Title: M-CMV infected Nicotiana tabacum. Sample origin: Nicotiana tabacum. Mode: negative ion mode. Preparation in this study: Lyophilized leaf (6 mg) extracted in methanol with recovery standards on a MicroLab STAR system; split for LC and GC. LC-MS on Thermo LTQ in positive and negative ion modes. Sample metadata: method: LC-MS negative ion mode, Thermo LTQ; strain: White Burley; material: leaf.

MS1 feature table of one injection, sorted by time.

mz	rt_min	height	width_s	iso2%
88.3	6.62	3.2e3	16	-
86.3	6.62	1.8e3	25	-
317.8	6.63	5.6e2	7	-
207.0	6.63	1.0e3	11	-
251.0	6.64	5.3e2	5	-
317.1	6.65	5.5e2	6	-
96.4	6.71	2.7e3	3	-
236.2	6.72	6.4e2	4	-
278.4	6.75	6.5e2	19	-
178.3	6.76	1.4e3	20	-
244.6	6.78	6.1e2	6	-
279.2	6.78	5.2e2	6	-
96.2	6.80	1.2e3	5	-
192.2	6.80	6.6e2	6	-
222.1	6.87	8.1e2	5	-
90.3	6.96	2.3e3	5	-
96.2	7.11	1.6e3	10	-
222.1	7.23	9.6e2	4	-
279.0	7.24	5.5e2	16	-
222.0	7.33	5.9e2	5	-
